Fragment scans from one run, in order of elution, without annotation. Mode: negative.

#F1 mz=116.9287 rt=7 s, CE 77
116.928 = 999, 99.926 = 303, 90.010 = 94

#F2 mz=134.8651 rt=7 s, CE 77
134.866 = 999, 99.926 = 26, 83.555 = 10, 45.675 = 11

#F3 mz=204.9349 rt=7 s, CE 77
107.036 = 999, 82.922 = 97, 75.897 = 110, 65.015 = 121

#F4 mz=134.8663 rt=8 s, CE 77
134.866 = 999, 99.926 = 24, 92.026 = 12, 65.014 = 13, 50.901 = 10

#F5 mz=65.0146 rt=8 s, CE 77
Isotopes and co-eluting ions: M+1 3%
65.015 = 999, 64.007 = 31

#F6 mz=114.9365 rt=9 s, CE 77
114.936 = 999, 81.107 = 43, 73.041 = 109, 40.001 = 50

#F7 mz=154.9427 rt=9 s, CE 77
110.295 = 115, 72.978 = 118, 72.621 = 123, 66.010 = 999, 53.748 = 123, 49.454 = 110, 45.570 = 137, 43.278 = 101

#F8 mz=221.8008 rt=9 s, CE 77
221.801 = 115, 187.047 = 70, 159.887 = 143, 123.902 = 999, 76.892 = 48, 61.989 = 130

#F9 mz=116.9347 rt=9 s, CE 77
99.926 = 999, 90.017 = 65, 90.010 = 272, 56.073 = 41

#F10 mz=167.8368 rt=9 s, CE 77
167.837 = 175, 132.868 = 999

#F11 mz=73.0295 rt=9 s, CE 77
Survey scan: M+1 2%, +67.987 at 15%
73.030 = 999, 48.016 = 9

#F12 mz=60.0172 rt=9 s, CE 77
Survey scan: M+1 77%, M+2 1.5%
60.017 = 999, 59.985 = 29

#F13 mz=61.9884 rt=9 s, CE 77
61.988 = 999, 45.994 = 77

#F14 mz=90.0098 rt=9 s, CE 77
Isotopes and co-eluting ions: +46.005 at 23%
90.010 = 999, 64.007 = 76, 48.526 = 55

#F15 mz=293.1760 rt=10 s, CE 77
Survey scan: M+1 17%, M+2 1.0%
274.881 = 82, 236.105 = 639, 221.183 = 48, 221.155 = 999, 220.147 = 551, 192.116 = 80, 71.014 = 59

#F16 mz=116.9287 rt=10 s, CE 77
116.928 = 999, 99.926 = 329, 90.010 = 59

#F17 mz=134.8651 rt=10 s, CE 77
134.866 = 999, 99.926 = 22, 65.015 = 13

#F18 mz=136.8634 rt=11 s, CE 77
136.863 = 999, 99.926 = 33, 94.981 = 54, 92.977 = 41, 83.014 = 58, 59.014 = 62, 47.031 = 26

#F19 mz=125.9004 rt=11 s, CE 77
125.900 = 999, 107.772 = 28, 107.133 = 28, 89.135 = 34, 86.906 = 26, 63.855 = 35, 48.406 = 34

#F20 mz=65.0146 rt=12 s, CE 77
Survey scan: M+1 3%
65.015 = 999, 64.007 = 25

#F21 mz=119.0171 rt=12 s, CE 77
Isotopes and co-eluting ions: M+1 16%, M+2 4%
119.017 = 999, 117.002 = 33, 103.133 = 30, 94.981 = 35, 76.970 = 704, 60.975 = 169, 59.968 = 101, 51.059 = 30

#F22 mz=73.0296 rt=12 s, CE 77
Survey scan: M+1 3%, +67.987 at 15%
73.030 = 999, 45.037 = 6

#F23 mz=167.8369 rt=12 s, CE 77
167.837 = 130, 132.868 = 999

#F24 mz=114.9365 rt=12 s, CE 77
114.936 = 999, 97.932 = 55, 73.041 = 100, 59.014 = 70, 43.065 = 51, 42.031 = 41

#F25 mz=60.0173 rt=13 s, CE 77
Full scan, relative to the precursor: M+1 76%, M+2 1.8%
60.017 = 999, 59.985 = 36

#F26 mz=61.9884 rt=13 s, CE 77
61.988 = 999, 45.994 = 68

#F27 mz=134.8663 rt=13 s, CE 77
134.866 = 999, 111.852 = 10, 99.926 = 36

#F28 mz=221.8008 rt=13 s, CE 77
221.800 = 116, 159.887 = 153, 123.902 = 999, 61.988 = 189

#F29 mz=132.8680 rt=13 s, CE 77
132.868 = 999, 112.018 = 7, 106.042 = 17, 65.015 = 33, 41.015 = 12

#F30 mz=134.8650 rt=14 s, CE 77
134.866 = 999, 99.926 = 32, 65.015 = 10

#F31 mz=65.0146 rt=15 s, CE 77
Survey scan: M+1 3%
65.015 = 999, 64.007 = 28

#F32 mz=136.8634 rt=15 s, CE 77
136.863 = 999, 125.041 = 27, 94.981 = 30, 83.085 = 24, 60.998 = 23, 59.014 = 41, 50.977 = 25

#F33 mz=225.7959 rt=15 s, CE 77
225.794 = 189, 127.898 = 328, 125.900 = 999, 123.902 = 346, 101.854 = 125, 66.028 = 99, 58.916 = 105

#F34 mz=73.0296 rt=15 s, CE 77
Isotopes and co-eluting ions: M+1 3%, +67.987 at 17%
73.030 = 999, 72.993 = 6

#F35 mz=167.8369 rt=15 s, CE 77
167.837 = 117, 132.868 = 999

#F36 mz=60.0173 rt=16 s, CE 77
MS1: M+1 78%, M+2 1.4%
60.017 = 999, 59.985 = 17

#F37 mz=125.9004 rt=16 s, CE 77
125.900 = 999, 119.750 = 32, 83.846 = 27, 60.013 = 29, 57.623 = 24, 42.997 = 32

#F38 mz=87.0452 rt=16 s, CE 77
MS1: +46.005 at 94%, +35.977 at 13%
87.045 = 999, 73.388 = 111

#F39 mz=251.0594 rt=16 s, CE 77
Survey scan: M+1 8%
204.375 = 999, 145.600 = 912, 131.019 = 998

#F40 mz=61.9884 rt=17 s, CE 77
61.988 = 999, 45.994 = 66

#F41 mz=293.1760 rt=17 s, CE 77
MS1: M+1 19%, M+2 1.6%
293.178 = 43, 274.881 = 71, 236.106 = 602, 221.155 = 999, 220.147 = 515, 193.160 = 43, 192.116 = 55, 96.960 = 40, 71.014 = 48

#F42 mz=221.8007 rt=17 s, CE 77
221.800 = 88, 220.101 = 52, 159.888 = 67, 123.902 = 999, 80.060 = 45, 79.031 = 47, 66.010 = 60, 61.988 = 144

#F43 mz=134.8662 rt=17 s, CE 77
134.866 = 999, 99.926 = 25, 81.913 = 9, 65.015 = 10

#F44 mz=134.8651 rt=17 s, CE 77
134.866 = 999, 99.926 = 25

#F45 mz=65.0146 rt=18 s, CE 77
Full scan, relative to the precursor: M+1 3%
65.015 = 999, 64.007 = 24

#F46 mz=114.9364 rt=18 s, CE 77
114.936 = 999, 97.932 = 76, 73.041 = 65, 59.014 = 50, 41.999 = 65

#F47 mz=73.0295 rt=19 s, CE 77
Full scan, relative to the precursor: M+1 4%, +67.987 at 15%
73.030 = 999, 61.026 = 7

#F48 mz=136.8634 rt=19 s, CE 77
136.863 = 999, 99.926 = 28, 83.014 = 53, 77.873 = 22, 72.896 = 24, 59.014 = 51

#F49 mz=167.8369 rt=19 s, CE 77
167.837 = 161, 132.868 = 999

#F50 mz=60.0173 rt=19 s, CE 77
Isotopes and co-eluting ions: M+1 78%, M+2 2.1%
60.017 = 999, 59.985 = 19

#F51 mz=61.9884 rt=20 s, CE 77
61.988 = 999, 45.994 = 76

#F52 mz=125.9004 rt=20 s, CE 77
125.900 = 999, 123.125 = 28, 120.952 = 26, 100.033 = 27

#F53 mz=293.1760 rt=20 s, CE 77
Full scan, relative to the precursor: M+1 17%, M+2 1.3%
293.179 = 66, 274.882 = 62, 236.106 = 539, 221.155 = 999, 220.147 = 495, 192.116 = 84, 96.960 = 48, 71.014 = 58

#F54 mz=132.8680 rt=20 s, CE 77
132.868 = 999, 106.041 = 26, 91.031 = 10, 65.015 = 37

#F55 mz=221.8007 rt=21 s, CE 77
221.801 = 96, 198.062 = 41, 159.887 = 133, 123.902 = 999, 61.988 = 163

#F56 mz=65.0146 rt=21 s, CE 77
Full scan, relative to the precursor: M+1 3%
65.015 = 999, 64.007 = 22

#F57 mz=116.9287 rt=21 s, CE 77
116.928 = 999, 99.926 = 345, 90.010 = 138

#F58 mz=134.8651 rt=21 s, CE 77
134.866 = 999, 99.926 = 20, 69.050 = 10, 65.014 = 10

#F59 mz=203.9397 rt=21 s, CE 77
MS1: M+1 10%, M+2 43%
186.576 = 97, 132.513 = 94, 114.937 = 225, 106.041 = 999, 55.741 = 106

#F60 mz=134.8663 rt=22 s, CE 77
134.866 = 999, 120.901 = 8, 99.926 = 32, 65.999 = 14

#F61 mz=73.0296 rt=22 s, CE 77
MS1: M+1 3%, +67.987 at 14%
73.030 = 999

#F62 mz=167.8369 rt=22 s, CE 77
167.837 = 131, 132.868 = 999

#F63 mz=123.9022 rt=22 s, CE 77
123.902 = 999, 82.041 = 88, 82.030 = 59, 41.999 = 38, 41.015 = 256

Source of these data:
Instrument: Thermo Orbitrap Exploris 240
Run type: pooled QC
Run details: material: Bacterial cells
Study: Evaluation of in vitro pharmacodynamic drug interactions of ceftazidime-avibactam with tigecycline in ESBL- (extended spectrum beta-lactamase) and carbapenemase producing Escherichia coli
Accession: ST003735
